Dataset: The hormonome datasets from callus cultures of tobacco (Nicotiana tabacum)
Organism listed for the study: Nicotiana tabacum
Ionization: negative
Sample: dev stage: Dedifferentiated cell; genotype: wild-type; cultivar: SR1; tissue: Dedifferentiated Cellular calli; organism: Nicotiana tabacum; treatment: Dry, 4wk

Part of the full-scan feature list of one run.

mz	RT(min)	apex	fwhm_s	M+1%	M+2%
333.183	17.58	2.7e3	16	-	-
333.099	17.58	2.7e3	6	-	-
331.104	17.59	4.9e3	32	-	-
331.131	17.62	3.1e3	3	-	-
331.140	17.64	7.6e3	21	-	-
331.260	17.66	7.4e3	4	-	-
331.312	17.66	1.5e3	2	-	-
333.208	17.68	2.0e3	11	-	-
333.099	17.71	2.5e3	9	-	-
333.207	17.75	1.7e3	3	-	-
331.131	17.75	3.0e3	5	-	-
333.229	17.75	2.6e3	3	-	-
331.156	17.81	9.9e3	10	-	-
333.120	17.82	3.2e3	15	-	-
331.068	17.84	1.1e3	3	-	-
331.177	17.89	9.7e4	19	-	-
333.218	17.90	1.6e3	3	-	-
331.203	17.90	1.6e5	8	-	-
331.000	17.95	1.3e4	89	-	-
333.151	17.97	6.7e3	7	-	-
331.095	17.98	1.7e3	5	-	-
333.168	18.00	1.4e6	8	-	-
331.167	18.00	8.6e3	11	-	-
331.156	18.00	6.8e3	14	-	-
331.121	18.02	5.6e3	43	-	-
333.120	18.04	2.3e3	9	-	-
333.111	18.06	2.6e3	2	-	-
331.148	18.07	3.6e4	31	-	-
333.229	18.07	2.2e3	7	-	-
331.015	18.14	1.3e3	4	-	-
333.099	18.15	2.1e3	3	-	-
333.207	18.17	1.9e3	2	-	-
331.249	18.17	3.3e4	8	-	-
333.219	18.18	2.1e3	3	-	-
333.074	18.23	3.0e3	10	-	-
333.208	18.23	1.7e3	2	-	-
333.111	18.24	3.1e3	11	-	-
331.083	18.26	1.8e3	3	-	-
333.156	18.28	7.5e3	23	-	-
331.228	18.29	1.6e3	3	-	-
333.182	18.31	2.6e3	5	-	-
333.183	18.34	1.7e3	2	-	-
331.203	18.36	3.5e4	9	-	-
333.111	18.37	1.9e3	2	-	-
331.156	18.37	1.0e4	12	-	-
333.208	18.39	2.4e3	9	-	-
333.147	18.40	2.1e3	5	-	-
333.192	18.43	1.3e5	8	-	-
331.168	18.48	1.9e3	2	-	-
331.132	18.48	1.7e3	2	-	-
328.149	18.54	5.2e3	8	-	-
328.185	18.56	6.4e4	14	-	-
328.222	18.58	4.5e5	9	-	-
322.130	18.58	1.9e3	3	-	-
328.140	18.65	6.7e3	12	-	-
328.177	18.68	4.4e3	11	-	-
322.187	18.72	3.9e3	6	-	-
322.167	18.72	3.6e3	17	-	-
322.143	18.72	3.2e3	5	-	-
328.156	18.74	5.5e4	9	-	-
328.196	18.77	4.6e3	9	-	-
322.203	18.79	2.1e3	8	-	-
328.223	18.85	5.2e5	10	-	-
322.143	18.88	2.9e3	2	-	-
322.187	18.94	5.2e3	8	-	-
322.115	18.95	1.2e3	2	-	-
328.215	18.97	9.5e3	5	-	-
328.120	19.04	2.4e3	4	-	-
328.149	19.06	4.3e3	6	-	-
322.203	19.09	3.1e3	10	-	-
328.222	19.13	1.3e6	11	-	-
322.094	19.14	2.4e3	10	-	-
322.138	19.18	1.0e4	10	-	-
328.120	19.19	3.2e3	8	-	-
322.166	19.23	4.0e3	33	-	-
328.157	19.25	2.0e3	6	-	-
322.094	19.27	2.0e3	3	-	-
322.187	19.31	9.5e2	2	-	-
322.212	19.32	1.0e3	3	-	-
322.115	19.32	1.1e3	3	-	-
328.149	19.34	2.7e3	9	-	-
322.211	19.39	1.7e3	5	-	-
328.177	19.41	3.9e3	30	-	-
328.120	19.43	3.6e3	8	-	-
322.094	19.45	1.7e3	3	-	-
322.175	19.48	8.3e3	34	-	-
322.130	19.50	1.5e3	6	-	-
322.107	19.51	3.2e3	8	-	-
328.223	19.54	4.2e6	13	-	-
322.203	19.55	2.0e5	9	-	-
328.186	19.56	5.8e4	18	-	-
322.094	19.59	1.3e3	3	-	-
328.176	19.59	4.6e3	2	-	-
322.130	19.60	1.7e3	2	-	-
322.143	19.62	1.1e4	16	-	-
328.238	19.67	1.4e4	7	-	-
328.248	19.68	6.2e3	3	-	-
322.094	19.70	2.0e3	5	-	-
328.140	19.71	6.8e3	12	-	-
328.177	19.72	3.1e3	4	-	-
322.130	19.72	1.9e3	7	-	-
328.248	19.78	3.6e3	4	-	-
322.115	19.90	1.7e3	3	-	-
322.187	19.94	6.4e3	8	-	-
322.211	19.96	3.8e3	6	-	-
322.136	20.04	1.9e4	8	-	-
328.140	20.05	4.7e3	16	-	-
328.119	20.11	3.6e3	5	-	-
322.144	20.12	1.8e3	3	-	-
328.089	20.14	1.3e3	2	-	-
322.187	20.18	2.7e3	8	-	-
328.120	20.21	2.1e3	2	-	-
328.222	20.27	1.5e6	9	-	-
328.177	20.29	2.8e3	6	-	-
328.185	20.34	3.9e4	11	-	-
322.211	20.34	1.4e3	10	-	-
328.053	20.42	1.4e3	5	-	-
